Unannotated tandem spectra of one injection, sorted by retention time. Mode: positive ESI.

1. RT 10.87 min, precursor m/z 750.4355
m/z | RA
184.885 | 66
203.106 | 81
270.973 | 78
317.215 | 69
319.222 | 85
320.872 | 82
336.226 | 66
344.073 | 64
353.191 | 64
521.222 | 81
565.371 | 67
655.294 | 107
681.398 | 73
694.359 | 70
696.338 | 73
706.909 | 67
709.382 | 999
710.382 | 611
711.379 | 494
712.389 | 100
713.387 | 83
746.853 | 189
747.371 | 66
747.535 | 91
747.623 | 67
747.848 | 139
748.508 | 85
748.866 | 101

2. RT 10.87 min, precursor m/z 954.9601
m/z | RA
119.085 | 32
159.121 | 31
294.936 | 32
321.863 | 29
371.835 | 38
407.186 | 34
436.213 | 30
441.307 | 53
442.300 | 29
455.312 | 125
456.315 | 78
519.229 | 39
521.467 | 29
522.596 | 999
523.599 | 326
523.746 | 30
524.545 | 32
524.603 | 111
524.833 | 29
526.259 | 32
535.433 | 52
537.418 | 42
625.240 | 35
625.290 | 30
648.253 | 34
887.636 | 38
888.645 | 40
950.927 | 30

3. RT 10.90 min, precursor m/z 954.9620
m/z | RA
226.956 | 24
252.094 | 23
354.119 | 27
362.930 | 28
405.036 | 28
413.296 | 23
441.290 | 25
455.317 | 297
456.315 | 61
457.093 | 24
457.324 | 53
520.254 | 23
522.595 | 999
523.295 | 34
523.600 | 490
524.295 | 24
524.333 | 28
524.599 | 96
525.609 | 26
526.537 | 33
534.467 | 29
538.252 | 38
561.540 | 24
565.248 | 24
593.236 | 29
619.372 | 26
635.427 | 26
937.626 | 33

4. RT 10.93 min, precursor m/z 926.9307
m/z | RA
236.231 | 45
291.127 | 48
357.001 | 44
362.926 | 67
383.292 | 54
389.068 | 53
407.366 | 52
419.313 | 57
422.248 | 44
441.295 | 359
442.305 | 61
456.319 | 71
492.406 | 45
493.384 | 69
494.564 | 999
495.569 | 348
496.569 | 127
497.353 | 49
498.897 | 71
507.339 | 48
508.574 | 195
509.210 | 73
509.283 | 105
509.453 | 133
510.459 | 84
510.604 | 45
690.434 | 45
869.573 | 45

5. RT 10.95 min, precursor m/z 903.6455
m/z | RA
221.817 | 59
226.949 | 108
269.080 | 53
325.196 | 49
389.850 | 51
442.315 | 60
455.313 | 190
456.881 | 51
465.295 | 48
467.314 | 117
467.413 | 56
468.315 | 67
469.323 | 59
471.289 | 999
472.292 | 271
473.282 | 226
475.399 | 48
477.257 | 51
482.523 | 79
483.301 | 59
566.887 | 58
591.265 | 53
630.461 | 51
634.874 | 68
636.900 | 52
764.504 | 48
901.609 | 48
902.128 | 90

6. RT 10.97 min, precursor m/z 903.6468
m/z | RA
113.102 | 40
158.963 | 63
224.129 | 46
226.951 | 111
300.199 | 42
337.151 | 42
348.930 | 40
396.278 | 50
403.253 | 39
404.377 | 42
438.507 | 41
455.220 | 39
455.318 | 106
455.369 | 39
456.318 | 46
467.325 | 82
469.331 | 39
471.289 | 999
471.359 | 48
472.290 | 282
473.288 | 82
474.287 | 63
477.306 | 50
485.400 | 42
498.910 | 44
609.316 | 45
661.802 | 39
901.623 | 74

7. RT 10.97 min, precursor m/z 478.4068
m/z | RA
127.149 | 49
149.023 | 138
196.973 | 68
221.011 | 57
270.980 | 44
276.171 | 55
293.171 | 36
315.152 | 61
328.323 | 54
340.657 | 42
367.841 | 55
391.216 | 79
406.424 | 58
420.387 | 51
433.326 | 100
434.333 | 44
439.291 | 48
439.335 | 83
441.299 | 999
442.295 | 43
444.285 | 49
452.299 | 44
475.326 | 48
476.289 | 51

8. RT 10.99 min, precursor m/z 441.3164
m/z | RA
149.022 | 41
171.008 | 36
197.977 | 38
212.237 | 39
214.210 | 36
242.279 | 37
306.096 | 38
306.894 | 41
315.157 | 58
316.155 | 46
326.756 | 71
336.913 | 40
337.710 | 38
355.402 | 52
371.168 | 40
379.004 | 49
393.048 | 43
398.038 | 40
405.407 | 42
409.470 | 46
417.918 | 46
418.752 | 37
422.430 | 103
423.431 | 43
438.504 | 999
439.278 | 39
439.508 | 479
439.778 | 42

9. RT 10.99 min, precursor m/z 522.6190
m/z | RA
194.121 | 21
227.205 | 21
268.294 | 22
270.287 | 29
270.315 | 118
271.124 | 21
271.321 | 34
309.038 | 22
322.271 | 23
322.861 | 23
330.845 | 24
334.319 | 21
370.211 | 25
385.349 | 21
396.226 | 21
419.514 | 25
428.014 | 21
435.453 | 21
441.305 | 27
455.083 | 22
455.314 | 999
456.260 | 21
456.316 | 277
457.320 | 68
457.361 | 27
472.089 | 21
503.314 | 25
520.578 | 39

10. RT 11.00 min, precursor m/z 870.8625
m/z | RA
315.156 | 20
438.504 | 58
439.509 | 30
441.298 | 786
442.301 | 214
443.305 | 31
455.314 | 999
456.317 | 228
457.320 | 30

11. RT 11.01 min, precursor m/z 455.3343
m/z | RA
315.157 | 437
329.174 | 426
452.519 | 999
453.521 | 505

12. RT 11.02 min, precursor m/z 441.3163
m/z | RA
95.993 | 42
125.982 | 48
151.954 | 47
189.014 | 49
218.989 | 53
226.950 | 62
284.288 | 47
285.969 | 56
293.182 | 50
299.213 | 43
315.164 | 108
316.173 | 42
331.891 | 49
344.856 | 47
344.996 | 61
356.167 | 47
384.060 | 57
399.250 | 41
404.164 | 46
405.709 | 63
436.924 | 49
438.335 | 47
438.371 | 45
438.443 | 55
438.501 | 999
439.331 | 47
439.367 | 52
439.504 | 495

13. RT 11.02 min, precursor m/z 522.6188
m/z | RA
270.316 | 49
271.320 | 26
455.313 | 999
455.415 | 32
455.450 | 22
456.315 | 249
457.316 | 58
520.583 | 32

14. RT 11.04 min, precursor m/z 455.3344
m/z | RA
315.156 | 570
329.169 | 954
452.518 | 999
453.523 | 601

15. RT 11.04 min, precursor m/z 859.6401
m/z | RA
226.950 | 59
250.876 | 21
294.939 | 29
315.157 | 39
362.925 | 30
375.428 | 20
390.192 | 21
426.356 | 21
427.285 | 46
430.050 | 20
430.913 | 25
431.359 | 24
438.501 | 59
439.510 | 36
440.981 | 21
441.298 | 999
442.219 | 25
442.298 | 217
443.302 | 103
455.314 | 84
457.315 | 30
458.328 | 22
466.209 | 21
491.358 | 27
857.701 | 21

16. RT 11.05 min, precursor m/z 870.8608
m/z | RA
315.155 | 31
438.502 | 69
441.298 | 957
442.302 | 221
443.304 | 29
455.314 | 999
456.317 | 231
457.322 | 20

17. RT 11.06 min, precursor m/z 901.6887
m/z | RA
174.058 | 39
197.974 | 37
226.951 | 68
329.172 | 39
335.271 | 38
355.203 | 37
362.927 | 37
364.383 | 47
455.313 | 584
456.315 | 161
457.322 | 74
464.521 | 51
466.531 | 55
467.310 | 281
468.321 | 67
468.537 | 57
469.331 | 810
470.334 | 191
470.426 | 41
471.287 | 999
472.294 | 206
473.287 | 106
480.530 | 41
487.330 | 59
592.263 | 41
623.291 | 66
898.657 | 44
899.355 | 39

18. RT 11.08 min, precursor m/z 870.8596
m/z | RA
315.157 | 22
438.504 | 132
439.506 | 29
441.298 | 999
442.301 | 213
443.305 | 30
455.314 | 999
456.317 | 267
457.320 | 41

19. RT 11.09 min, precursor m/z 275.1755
m/z | RA
121.096 | 474
135.047 | 463
183.113 | 412
191.066 | 381
207.955 | 515
219.171 | 381
236.047 | 433
241.775 | 422
273.097 | 381
273.166 | 999

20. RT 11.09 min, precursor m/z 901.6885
m/z | RA
225.264 | 61
226.952 | 92
315.151 | 47
329.176 | 69
351.069 | 51
362.927 | 72
430.910 | 59
441.030 | 57
455.312 | 916
456.316 | 436
457.309 | 138
466.525 | 56
467.309 | 233
468.317 | 63
469.326 | 999
470.334 | 376
471.286 | 755
472.288 | 274
473.290 | 101
483.340 | 52
487.369 | 49
520.255 | 48
634.889 | 48
649.651 | 48
696.449 | 70
702.873 | 48
738.535 | 48
897.706 | 54

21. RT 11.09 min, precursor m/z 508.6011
m/z | RA
158.957 | 58
183.172 | 58
221.932 | 54
244.303 | 56
250.249 | 55
254.282 | 51
256.221 | 56
264.266 | 65
268.104 | 51
284.295 | 55
361.796 | 53
394.096 | 64
441.296 | 999
442.294 | 239
443.304 | 100
452.674 | 102
452.805 | 62
469.329 | 299
470.332 | 58
471.331 | 51
471.799 | 62
482.327 | 61
491.097 | 55
491.428 | 61
492.447 | 54
505.351 | 55
505.968 | 64
506.426 | 82

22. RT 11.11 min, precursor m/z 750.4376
m/z | RA
320.860 | 30
455.308 | 24
695.343 | 22
709.379 | 999
710.383 | 527
711.379 | 545
712.383 | 210
713.385 | 50
746.842 | 30
747.857 | 21

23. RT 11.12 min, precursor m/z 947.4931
m/z | RA
204.142 | 706
226.954 | 639
243.934 | 546
266.279 | 586
295.089 | 586
349.163 | 612
361.334 | 586
388.907 | 626
402.289 | 679
430.908 | 653
443.294 | 559
455.316 | 932
456.309 | 559
457.331 | 559
490.220 | 506
493.141 | 679
519.600 | 546
522.591 | 572
523.599 | 653
524.601 | 999
532.470 | 572
551.278 | 772
594.443 | 572
666.780 | 559
677.424 | 533
785.393 | 533
941.517 | 533
944.560 | 533

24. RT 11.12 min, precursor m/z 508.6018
m/z | RA
170.184 | 196
174.155 | 272
216.921 | 315
224.197 | 186
271.320 | 234
280.920 | 234
293.154 | 234
306.893 | 454
327.198 | 225
367.084 | 186
427.256 | 201
437.240 | 191
439.173 | 186
441.298 | 999
442.298 | 306
442.859 | 191
449.800 | 268
463.943 | 191
466.914 | 244
467.310 | 225
469.328 | 989
470.330 | 573
489.480 | 201
491.287 | 210
501.883 | 191
506.461 | 272
506.521 | 244
507.071 | 248

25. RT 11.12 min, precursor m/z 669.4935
m/z | RA
183.930 | 289
214.154 | 331
226.954 | 489
235.132 | 999
236.136 | 510
237.131 | 338
239.134 | 372
242.283 | 282
303.292 | 331
311.291 | 303
356.231 | 441
362.923 | 730
391.218 | 324
401.942 | 331
430.919 | 331
441.302 | 289
443.320 | 317
455.310 | 475
486.280 | 324
533.882 | 317
579.291 | 358
626.299 | 345
640.448 | 400
667.013 | 310
667.385 | 648
667.500 | 331
667.569 | 345
667.726 | 393

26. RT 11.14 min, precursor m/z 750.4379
m/z | RA
320.863 | 20
693.344 | 43
694.355 | 24
695.349 | 22
696.354 | 26
709.379 | 999
710.384 | 451
711.380 | 370
712.382 | 182
713.388 | 35
746.843 | 35
747.854 | 28

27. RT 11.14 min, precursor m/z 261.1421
m/z | RA
82.008 | 426
172.110 | 439
173.125 | 426
190.981 | 451
239.115 | 548
259.106 | 512
259.157 | 524
259.274 | 999

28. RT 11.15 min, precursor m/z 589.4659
m/z | RA
158.967 | 90
231.099 | 96
234.186 | 83
252.883 | 110
309.118 | 105
329.173 | 83
371.378 | 81
388.856 | 81
455.314 | 999
456.316 | 370
456.848 | 81
496.333 | 85
500.656 | 81
501.658 | 105
527.455 | 94
529.413 | 99
547.291 | 83
549.392 | 114
550.363 | 90
558.427 | 88
572.463 | 171
573.524 | 105
574.516 | 83
586.468 | 272
587.331 | 88
587.369 | 107
587.415 | 210
587.480 | 114

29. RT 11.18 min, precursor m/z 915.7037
m/z | RA
160.043 | 37
226.954 | 73
291.229 | 39
301.216 | 40
455.310 | 55
467.315 | 58
469.328 | 999
470.331 | 291
472.338 | 61
477.217 | 40
479.419 | 45
480.510 | 62
481.355 | 38
483.529 | 77
485.299 | 120
486.307 | 47
487.337 | 54
491.257 | 39
492.355 | 42
494.571 | 248
495.567 | 152
510.374 | 48
555.393 | 39
616.225 | 43
622.276 | 50
639.279 | 67
913.576 | 47
913.697 | 43

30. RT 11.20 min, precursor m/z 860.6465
m/z | RA
133.098 | 76
158.964 | 96
226.954 | 65
227.947 | 86
248.170 | 65
299.199 | 68
315.240 | 78
338.269 | 71
358.138 | 68
399.174 | 66
430.912 | 121
438.501 | 129
439.504 | 66
439.803 | 65
441.296 | 999
442.300 | 244
442.352 | 80
455.314 | 63
487.378 | 101
513.233 | 71
527.245 | 61
563.371 | 73
614.542 | 96
634.860 | 63
667.530 | 61
675.441 | 65
722.518 | 70
858.681 | 66

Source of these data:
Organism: Cyanobacteria
Mass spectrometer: maXis
Preparation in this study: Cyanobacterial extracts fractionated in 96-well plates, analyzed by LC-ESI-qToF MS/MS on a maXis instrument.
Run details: method: LC-ESI-qToF MS/MS, maXis
Data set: Cyanobacteria
